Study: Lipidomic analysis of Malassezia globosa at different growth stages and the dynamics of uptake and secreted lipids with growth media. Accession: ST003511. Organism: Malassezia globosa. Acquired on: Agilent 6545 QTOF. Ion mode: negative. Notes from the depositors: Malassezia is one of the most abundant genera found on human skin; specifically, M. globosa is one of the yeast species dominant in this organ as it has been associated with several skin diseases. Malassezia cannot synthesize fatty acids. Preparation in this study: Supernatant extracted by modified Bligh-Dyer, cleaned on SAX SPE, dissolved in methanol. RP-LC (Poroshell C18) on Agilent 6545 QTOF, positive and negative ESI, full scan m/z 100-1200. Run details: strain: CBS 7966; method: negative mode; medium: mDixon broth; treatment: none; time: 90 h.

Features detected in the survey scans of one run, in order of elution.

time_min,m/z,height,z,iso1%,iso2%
11.10,159.021,8.4e2,-,-,-
11.12,217.036,1.1e3,-,-,-
11.12,128.001,1.0e3,-,-,-
11.13,443.351,9.2e2,-,-,-
11.13,118.997,9.2e2,-,-,-
11.14,473.311,8.9e2,-,-,-
11.17,578.489,1.5e3,-,-,-
11.19,231.012,1.2e3,-,-,-
11.20,233.029,1.0e3,-,-,-
11.21,116.928,8.9e2,-,-,-
11.22,245.029,1.1e3,-,-,-
11.22,158.027,9.1e2,-,-,-
11.24,104.001,1.1e3,-,-,-
11.24,139.007,1.4e3,-,-,-
11.24,673.509,9.2e2,1,51,-
11.26,202.997,8.5e2,-,-,-
11.26,168.836,1.3e3,-,-,-
11.27,182.989,1.6e3,-,-,-
11.30,558.333,1.0e3,-,-,-
11.31,235.023,1.1e3,-,-,-
11.31,189.021,8.8e2,-,-,-
11.32,218.014,8.5e2,-,-,-
11.33,339.328,1.0e3,-,-,-
11.34,234.026,1.5e3,-,-,-
11.35,116.928,8.8e2,-,-,-
11.35,219.049,1.0e3,-,-,-
11.35,192.015,8.8e2,-,-,-
11.36,275.019,9.9e2,-,-,-
11.36,104.001,1.1e3,-,-,-
11.37,160.009,9.7e2,-,-,-
11.39,221.024,1.1e3,-,-,-
11.39,185.011,9.6e2,-,-,-
11.40,193.011,9.0e2,-,-,-
11.40,145.049,9.0e2,-,-,-
11.40,192.015,8.5e2,-,-,-
11.41,102.005,9.6e2,-,-,-
11.42,176.020,1.0e3,-,-,-
11.42,245.031,9.7e2,-,-,-
11.42,159.032,9.3e2,-,-,-
11.43,239.060,8.5e2,-,-,-
11.45,220.026,9.5e2,-,-,-
11.46,177.001,1.2e3,-,-,-
11.46,128.998,1.4e3,-,-,-
11.46,119.026,9.8e2,-,-,-
11.47,219.011,8.6e2,-,-,-
11.47,134.895,8.6e2,-,-,-
11.48,174.828,1.0e3,-,-,-
11.49,207.010,1.3e3,-,-,-
11.49,161.005,9.7e2,-,-,-
11.49,957.968,9.6e2,-,-,-
11.50,136.862,1.1e3,-,-,-
11.52,293.179,1.3e3,-,-,-
11.52,247.024,1.6e3,-,-,-
11.53,116.026,1.1e3,-,-,-
11.53,219.029,1.5e3,-,-,-
11.54,335.013,9.0e2,-,-,-
11.55,262.039,1.1e3,-,-,-
11.55,983.992,1.0e3,-,-,-
11.55,231.013,1.1e3,-,-,-
11.57,159.022,1.1e3,-,-,-
11.57,219.010,9.9e2,-,-,-
11.58,231.012,1.1e3,-,-,-
11.60,471.383,8.4e2,-,-,-
11.60,284.267,9.0e2,-,-,-
11.63,102.005,8.8e2,-,-,-
11.64,219.049,9.4e2,-,-,-
11.64,221.009,8.8e2,-,-,-
11.65,221.023,9.8e2,-,-,-
11.65,473.311,8.9e2,-,-,-
11.66,128.998,9.2e2,-,-,-
11.66,916.603,8.6e2,1,53,-
11.67,247.061,1.2e3,-,-,-
11.67,160.008,9.9e2,-,-,-
11.67,471.382,9.1e2,-,-,-
11.67,265.149,8.4e2,-,-,-
11.69,460.315,1.1e3,-,-,-
11.69,915.600,1.1e3,-,-,-
11.69,218.014,9.6e2,-,-,-
11.70,546.352,1.5e3,-,-,-
11.70,132.923,1.4e3,-,-,-
11.70,697.523,1.1e3,-,-,-
11.70,573.362,8.7e2,1,55,-
11.71,615.501,1.1e3,-,-,-
11.71,245.030,1.2e3,-,-,-
11.71,459.315,1.1e3,-,-,-
11.72,721.504,1.3e3,-,-,-
11.72,417.323,1.4e3,-,-,-
11.72,160.008,1.0e3,-,-,-
11.72,629.516,8.7e2,-,-,-
11.74,119.025,1.1e3,-,-,-
11.75,701.539,1.6e3,-,-,-
11.76,656.534,1.8e3,-,-,-
11.76,173.011,1.2e3,-,-,-
11.77,221.026,1.1e3,-,-,-
11.80,233.029,1.1e3,-,-,-
11.82,221.009,8.5e2,-,-,-
11.83,246.026,1.6e3,-,-,-
11.83,125.900,1.4e3,-,-,-
11.83,148.008,9.7e2,-,-,-
11.83,160.011,8.6e2,-,-,-
11.83,112.007,1.5e3,-,-,-
11.83,235.023,1.4e3,-,-,-
11.83,142.924,8.7e2,-,-,-
11.84,109.041,1.1e3,-,-,-
11.84,175.873,9.5e2,-,-,-
11.84,843.612,9.0e2,1,69,-
11.85,185.010,8.9e2,-,-,-
11.85,553.486,1.8e3,-,-,-
11.85,746.610,1.5e3,-,-,-
11.85,107.025,1.0e3,-,-,-
11.85,219.049,1.0e3,-,-,-
11.86,128.002,1.0e3,-,-,-
11.87,149.004,1.4e3,-,-,-
11.87,731.624,1.3e3,-,-,-
11.87,102.005,8.7e2,-,-,-
11.88,177.001,9.4e2,-,-,-
11.88,747.616,9.7e2,-,-,-
11.88,959.221,9.6e2,-,-,-
11.89,960.221,1.0e3,-,-,-
11.90,116.025,1.2e3,-,-,-
11.90,930.214,1.1e3,-,-,-
11.90,451.294,9.9e2,-,-,-
11.91,104.001,9.2e2,-,-,-
11.92,887.220,9.5e2,-,-,-
11.93,190.019,1.5e3,-,-,-
11.93,888.223,9.0e2,-,-,-
11.93,885.221,1.7e3,-,-,-
11.93,129.003,9.9e2,-,-,-
11.94,191.015,1.6e3,-,-,-
11.96,461.311,1.6e3,-,-,-
11.96,886.222,1.4e3,-,-,-
11.96,884.225,9.5e2,-,-,-
11.97,615.501,1.1e3,-,-,-
11.97,160.009,9.1e2,-,-,-
11.97,142.925,8.7e2,-,-,-
11.98,139.007,1.3e3,-,-,-
11.98,159.021,8.8e2,-,-,-
12.00,557.335,8.7e2,-,-,-
12.00,234.027,1.6e3,-,-,-
12.01,532.322,1.0e3,-,-,-
12.03,146.012,1.6e3,-,-,-
12.04,335.012,9.0e2,-,-,-
12.04,263.036,9.5e2,-,-,-
12.06,559.330,1.4e3,-,-,-
12.06,247.025,1.5e3,-,-,-
12.06,558.332,1.2e3,-,-,-
12.08,655.532,1.6e3,1,57,-
12.08,128.999,1.4e3,-,-,-
12.08,107.025,1.0e3,-,-,-
12.09,529.323,9.7e2,-,-,-
12.10,239.060,1.1e3,-,-,-
12.11,161.004,1.3e3,-,-,-
12.11,250.022,9.0e2,-,-,-
12.11,313.079,9.9e2,-,-,-
12.12,471.381,8.9e2,-,-,-
12.12,177.016,1.1e3,-,-,-
12.12,219.049,1.0e3,-,-,-
12.12,109.041,9.5e2,-,-,-
12.13,192.015,1.0e3,-,-,-
12.13,220.029,9.2e2,-,-,-
12.13,165.041,1.0e3,-,-,-
12.13,1019.224,9.1e2,-,-,-
12.14,223.028,1.2e3,-,-,-
12.14,1021.224,8.6e2,-,-,-
12.15,219.011,9.4e2,-,-,-
12.15,134.894,8.8e2,-,-,-
12.16,1020.226,1.0e3,-,-,-
12.16,160.009,9.6e2,-,-,-
12.17,206.014,1.3e3,-,-,-
12.17,339.328,1.0e3,-,-,-
12.17,159.021,8.6e2,-,-,-
12.17,337.207,9.8e2,-,-,-
12.18,119.026,1.0e3,-,-,-
12.20,553.487,1.8e3,1,46,-
12.20,532.321,1.2e3,-,-,-
12.22,176.020,9.8e2,-,-,-
12.22,231.013,1.3e3,-,-,-
12.23,805.986,8.5e2,-,-,-
12.23,575.470,9.5e2,-,-,-
12.23,129.002,9.1e2,-,-,-
12.24,219.011,8.6e2,-,-,-
12.24,116.928,1.0e3,-,-,-
12.25,262.040,8.9e2,-,-,-
12.28,118.997,8.7e2,-,-,-
12.29,163.003,8.6e2,-,-,-
12.30,107.025,8.7e2,-,-,-
12.31,158.036,1.0e3,-,-,-
12.31,175.874,9.1e2,-,-,-
12.32,104.001,9.7e2,-,-,-
12.32,218.031,1.4e3,-,-,-
12.32,182.988,1.4e3,-,-,-
12.34,653.517,1.5e3,1,57,-
12.34,473.311,1.1e3,-,-,-
12.36,221.024,9.7e2,-,-,-
12.36,129.003,8.7e2,-,-,-
12.38,247.061,1.1e3,-,-,-
12.38,159.021,1.0e3,-,-,-
12.41,161.004,1.2e3,-,-,-
12.41,189.023,1.1e3,-,-,-
12.41,415.322,9.2e2,-,-,-
